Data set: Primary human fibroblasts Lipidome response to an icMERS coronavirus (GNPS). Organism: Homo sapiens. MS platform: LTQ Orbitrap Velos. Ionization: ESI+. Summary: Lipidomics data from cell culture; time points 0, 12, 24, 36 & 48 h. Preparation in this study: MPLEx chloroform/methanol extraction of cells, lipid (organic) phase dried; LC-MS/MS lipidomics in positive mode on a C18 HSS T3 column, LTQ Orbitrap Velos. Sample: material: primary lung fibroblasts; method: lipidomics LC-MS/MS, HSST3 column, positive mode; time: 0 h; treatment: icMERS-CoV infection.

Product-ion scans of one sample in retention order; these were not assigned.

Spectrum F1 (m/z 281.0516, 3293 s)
97.124, int 5; 101.120, int 5; 137.097, int 2; 139.089, int 3; 151.176, int 8; 151.990, int 3; 165.190, int 6; 166.204, int 8; 167.158, int 12; 169.109, int 9; 182.218, int 5; 189.207, int 8; 193.189, int 3; 195.236, int 4; 196.205, int 6; 205.226, int 2; 206.210, int 17; 207.208, int 25; 208.178, int 6; 235.274, int 7; 245.126, int 24; 246.230, int 4; 250.074, int 3; 253.285, int 7; 263.266, int 100; 264.186, int 9; 265.054, int 3; 267.139, int 8

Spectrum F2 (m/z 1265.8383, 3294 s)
309.365, int 100; 385.106, int 13; 406.163, int 14; 556.518, int 10; 566.249, int 11; 689.337, int 34; 707.081, int 16; 713.696, int 12; 727.662, int 17; 768.929, int 13; 772.618, int 31; 830.992, int 16; 867.634, int 22; 878.116, int 16; 940.760, int 18; 950.036, int 22; 952.971, int 10; 953.982, int 26; 983.787, int 15; 1048.208, int 16; 1059.948, int 12; 1162.125, int 11; 1165.836, int 33; 1203.958, int 14; 1207.058, int 24; 1234.148, int 27; 1248.341, int 56; 1249.599, int 20

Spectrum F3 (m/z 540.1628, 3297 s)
149.045, int 59; 150.044, int 14; 151.042, int 42; 167.056, int 17; 169.052, int 13; 221.084, int 6; 223.077, int 9; 225.060, int 9; 281.051, int 17; 282.052, int 15; 283.048, int 57; 284.048, int 19; 285.046, int 22; 299.062, int 30; 300.062, int 26; 301.059, int 100; 302.059, int 36; 303.056, int 45; 346.974, int 17; 347.974, int 12; 348.972, int 17; 361.025, int 15; 362.026, int 7; 363.025, int 14; 417.035, int 23; 418.035, int 19; 419.033, int 64; 507.107, int 6

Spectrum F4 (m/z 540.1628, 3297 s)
281.113, int 2; 282.102, int 3; 283.118, int 10; 284.119, int 4; 285.105, int 5; 506.238, int 3; 507.221, int 38; 522.047, int 6; 523.190, int 100; 523.898, int 4

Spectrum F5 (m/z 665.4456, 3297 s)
184.107, int 13; 255.243, int 4; 291.359, int 3; 311.248, int 4; 325.322, int 4; 354.389, int 4; 383.464, int 4; 421.474, int 4; 438.524, int 6; 535.301, int 3; 553.430, int 4; 577.597, int 5; 590.420, int 4; 604.115, int 4; 605.696, int 15; 607.521, int 32; 608.675, int 20; 609.525, int 100; 611.881, int 3; 620.838, int 5; 628.823, int 3; 629.736, int 19; 630.731, int 46; 632.621, int 5; 633.710, int 6; 646.836, int 30; 647.657, int 96; 648.689, int 27

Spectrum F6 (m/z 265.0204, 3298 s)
123.096, int 9; 132.119, int 55; 133.142, int 68; 134.100, int 14; 135.112, int 8; 146.160, int 3; 148.996, int 5; 151.176, int 6; 159.087, int 5; 165.197, int 6; 169.213, int 8; 179.199, int 6; 191.242, int 16; 195.129, int 7; 206.106, int 7; 207.200, int 12; 219.087, int 20; 220.178, int 3; 221.221, int 5; 223.098, int 5; 229.225, int 11; 229.936, int 7; 235.274, int 3; 237.198, int 11; 247.259, int 100; 248.292, int 3; 250.050, int 3; 254.897, int 3

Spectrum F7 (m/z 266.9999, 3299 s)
117.085, int 55; 127.172, int 60; 166.042, int 67; 184.070, int 100; 201.923, int 60; 206.191, int 71; 224.982, int 80

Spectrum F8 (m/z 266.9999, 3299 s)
109.007, int 8; 123.164, int 4; 133.127, int 2; 149.164, int 7; 154.180, int 7; 169.218, int 19; 171.204, int 8; 182.156, int 4; 196.016, int 6; 200.952, int 4; 203.257, int 12; 205.115, int 9; 206.101, int 5; 207.220, int 12; 210.259, int 4; 231.268, int 20; 231.892, int 5; 235.180, int 6; 239.257, int 19; 249.286, int 100

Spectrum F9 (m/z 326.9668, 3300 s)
98.984, int 2; 153.070, int 1; 215.070, int 1; 229.102, int 1; 233.037, int 3; 251.046, int 1; 296.914, int 1; 311.941, int 3; 326.965, int 100

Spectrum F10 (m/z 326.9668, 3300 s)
89.118, int 4; 111.130, int 4; 133.085, int 9; 175.121, int 8; 177.215, int 7; 221.166, int 4; 251.099, int 100; 282.349, int 5; 284.726, int 15; 291.192, int 7; 309.302, int 25

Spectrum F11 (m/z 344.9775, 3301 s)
112.145, int 3; 121.153, int 13; 122.015, int 4; 140.942, int 9; 149.185, int 11; 163.199, int 13; 187.166, int 4; 197.162, int 5; 205.229, int 4; 213.210, int 8; 216.164, int 10; 220.233, int 6; 226.207, int 4; 227.184, int 4; 233.017, int 3; 235.195, int 5; 239.216, int 7; 241.121, int 6; 255.284, int 15; 284.320, int 16; 292.200, int 19; 295.867, int 18; 299.297, int 8; 310.291, int 9; 317.386, int 15; 326.693, int 33; 327.297, int 100; 328.202, int 44

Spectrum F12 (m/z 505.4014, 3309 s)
95.086, int 4; 123.117, int 5; 149.045, int 100; 150.044, int 12; 151.042, int 27; 167.056, int 31; 169.052, int 6; 221.085, int 13; 223.080, int 8; 239.095, int 10; 281.051, int 28; 282.052, int 11; 283.049, int 32; 299.062, int 55; 300.062, int 23; 301.059, int 60; 328.964, int 6; 341.018, int 6; 343.016, int 9; 344.976, int 14; 345.977, int 9; 346.974, int 35; 359.030, int 9; 360.029, int 6; 361.025, int 31; 415.036, int 14; 416.035, int 13; 417.035, int 91

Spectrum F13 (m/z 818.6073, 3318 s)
184.068, int 100; 508.549, int 2; 633.771, int 4; 635.664, int 5; 638.804, int 3; 677.691, int 66; 678.776, int 2; 759.573, int 29; 760.581, int 2; 775.501, int 1; 800.843, int 4; 801.764, int 1

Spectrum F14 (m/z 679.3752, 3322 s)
184.035, int 1; 322.035, int 22; 323.340, int 55; 340.329, int 1; 511.318, int 4; 567.417, int 27; 605.685, int 1; 621.751, int 1; 623.459, int 100; 624.448, int 2; 660.805, int 7; 661.863, int 27; 662.497, int 38

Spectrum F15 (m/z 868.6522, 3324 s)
305.181, int 8; 307.277, int 100; 309.329, int 21; 351.429, int 4; 589.581, int 2; 613.741, int 5; 627.665, int 3; 682.837, int 2; 683.730, int 15; 685.732, int 2; 722.028, int 2; 727.656, int 33; 735.868, int 2; 736.806, int 2; 737.743, int 3; 782.884, int 2; 783.746, int 5; 792.688, int 3; 808.355, int 4; 809.567, int 7; 810.731, int 7; 819.779, int 2; 832.669, int 2; 833.796, int 3; 836.836, int 2; 840.591, int 2; 850.846, int 17; 851.813, int 16

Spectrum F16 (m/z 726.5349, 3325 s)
266.303, int 2; 267.304, int 2; 361.334, int 22; 362.331, int 31; 363.360, int 17; 364.341, int 86; 365.321, int 100; 366.292, int 41; 367.242, int 1; 585.612, int 2; 608.800, int 3; 666.608, int 2; 667.578, int 3; 707.063, int 2; 707.687, int 20; 708.651, int 31; 709.513, int 1

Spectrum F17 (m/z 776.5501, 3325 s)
91.054, int 3; 93.070, int 2; 95.086, int 3; 105.070, int 2; 107.086, int 2; 119.086, int 3; 120.966, int 9; 121.101, int 2; 125.000, int 2; 164.008, int 17; 184.073, int 100; 185.077, int 22; 186.078, int 20; 187.081, int 4; 292.301, int 3; 293.302, int 3; 309.279, int 6; 327.289, int 4; 385.274, int 9; 386.277, int 20; 387.281, int 13; 390.277, int 2; 391.280, int 5; 392.286, int 2; 463.221, int 2; 613.519, int 8; 635.501, int 36; 733.477, int 5

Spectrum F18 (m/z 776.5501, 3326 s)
184.114, int 6; 185.036, int 3; 186.123, int 2; 292.313, int 1; 293.313, int 2; 309.299, int 2; 385.303, int 17; 386.342, int 31; 387.333, int 23; 390.340, int 65; 391.326, int 100; 392.304, int 53; 392.997, int 3; 510.411, int 2; 591.638, int 51; 592.573, int 1; 635.616, int 63; 636.672, int 1; 653.635, int 2; 716.656, int 3; 717.640, int 2; 733.587, int 19; 757.772, int 3; 758.668, int 36; 759.700, int 4

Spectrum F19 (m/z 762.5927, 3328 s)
184.042, int 100; 185.014, int 25; 185.987, int 8; 402.352, int 1; 497.393, int 3; 621.547, int 1; 719.546, int 13

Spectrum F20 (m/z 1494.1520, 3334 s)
732.711, int 1; 734.648, int 93; 735.573, int 5; 748.710, int 11; 760.630, int 100; 761.665, int 5; 774.686, int 15; 819.823, int 1; 845.821, int 1; 884.726, int 1; 917.838, int 6; 943.734, int 7; 1435.177, int 6

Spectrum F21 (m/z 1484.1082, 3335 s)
589.760, int 5; 651.608, int 3; 716.769, int 8; 734.705, int 17; 735.767, int 6; 736.590, int 13; 747.723, int 6; 748.716, int 23; 750.664, int 3; 754.495, int 2; 756.820, int 2; 758.755, int 4; 760.582, int 100; 761.286, int 4; 762.311, int 13; 763.787, int 6; 766.681, int 12; 768.651, int 10; 803.876, int 2; 931.901, int 3; 1101.731, int 3; 1235.186, int 3; 1319.141, int 3; 1322.876, int 3; 1393.055, int 2; 1417.320, int 3; 1424.869, int 5; 1466.335, int 3

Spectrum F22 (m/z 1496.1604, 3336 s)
734.746, int 82; 735.722, int 92; 736.712, int 23; 748.704, int 12; 749.738, int 15; 750.734, int 3; 760.756, int 86; 761.723, int 100; 762.692, int 25; 763.540, int 1; 774.720, int 10; 775.721, int 16; 776.759, int 4; 819.813, int 1; 820.809, int 2; 846.807, int 2; 859.720, int 2; 885.771, int 1; 917.749, int 4; 918.793, int 7; 919.877, int 2; 943.805, int 5; 944.796, int 6; 945.775, int 3; 1436.333, int 8; 1437.300, int 5

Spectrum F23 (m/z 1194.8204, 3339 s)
563.315, int 18; 619.436, int 24; 675.457, int 40; 728.259, int 5; 729.367, int 65; 730.326, int 2; 731.515, int 55; 783.253, int 3; 785.296, int 100; 786.194, int 4; 787.577, int 11; 839.325, int 2; 841.349, int 98; 842.517, int 2; 843.720, int 10; 879.624, int 1; 895.820, int 2; 897.398, int 49; 898.134, int 3; 899.678, int 13; 935.701, int 1; 953.456, int 17

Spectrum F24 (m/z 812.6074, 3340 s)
184.029, int 100; 185.021, int 26; 186.067, int 8; 207.978, int 5; 262.036, int 1; 605.684, int 5; 627.643, int 27; 628.596, int 1; 714.676, int 4; 725.685, int 5; 753.643, int 5; 769.681, int 2; 794.745, int 2

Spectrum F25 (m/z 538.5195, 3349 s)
149.045, int 79; 150.043, int 9; 151.042, int 18; 167.055, int 28; 169.052, int 6; 221.084, int 11; 223.064, int 10; 225.046, int 6; 264.269, int 21; 268.301, int 7; 281.051, int 45; 282.052, int 24; 282.278, int 13; 283.049, int 50; 299.062, int 91; 300.062, int 37; 301.059, int 100; 328.963, int 7; 343.016, int 9; 344.977, int 11; 345.980, int 6; 346.974, int 31; 359.031, int 11; 361.026, int 19; 415.035, int 9; 416.036, int 9; 417.035, int 64; 520.541, int 7

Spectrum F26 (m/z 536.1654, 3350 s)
147.066, int 2; 149.045, int 49; 167.056, int 16; 221.084, int 10; 223.064, int 10; 225.043, int 4; 239.095, int 7; 281.051, int 58; 297.082, int 2; 299.062, int 100; 326.966, int 4; 341.018, int 8; 344.977, int 21; 355.070, int 2; 359.029, int 16; 415.037, int 45; 503.108, int 3

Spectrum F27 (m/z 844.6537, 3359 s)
184.156, int 7; 261.859, int 5; 281.264, int 4; 463.682, int 3; 478.662, int 4; 504.556, int 3; 505.528, int 4; 532.570, int 3; 577.646, int 6; 588.468, int 6; 589.916, int 4; 597.501, int 5; 657.735, int 4; 659.821, int 21; 661.668, int 10; 672.710, int 3; 703.706, int 100; 783.245, int 3; 783.946, int 3; 784.883, int 17; 785.726, int 66; 786.805, int 19; 798.917, int 7; 808.896, int 6; 812.698, int 3; 826.840, int 31; 827.855, int 3; 835.052, int 3

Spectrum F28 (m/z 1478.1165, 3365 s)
692.624, int 3; 716.781, int 7; 717.715, int 7; 718.671, int 81; 719.579, int 2; 732.756, int 10; 734.990, int 2; 744.707, int 4; 746.850, int 2; 752.738, int 2; 760.670, int 100; 761.841, int 5; 762.677, int 3; 774.800, int 14; 775.662, int 2; 786.662, int 1; 846.022, int 1; 884.904, int 2; 901.800, int 3; 943.898, int 11; 1187.053, int 3; 1419.114, int 7; 1460.505, int 1

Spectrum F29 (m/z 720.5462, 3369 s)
184.062, int 16; 185.042, int 2; 577.653, int 11; 578.672, int 32; 579.632, int 100; 580.451, int 3

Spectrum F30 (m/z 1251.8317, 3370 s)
493.082, int 14; 602.807, int 18; 609.886, int 17; 617.529, int 24; 623.712, int 14; 627.780, int 23; 639.671, int 18; 693.801, int 26; 748.725, int 16; 758.547, int 32; 762.726, int 13; 779.714, int 24; 943.097, int 23; 943.948, int 13; 944.803, int 32; 957.731, int 31; 976.378, int 21; 1023.751, int 16; 1095.839, int 13; 1097.160, int 35; 1110.806, int 19; 1177.437, int 42; 1193.394, int 32; 1194.340, int 24; 1210.244, int 14; 1220.061, int 65; 1233.976, int 100; 1235.107, int 40
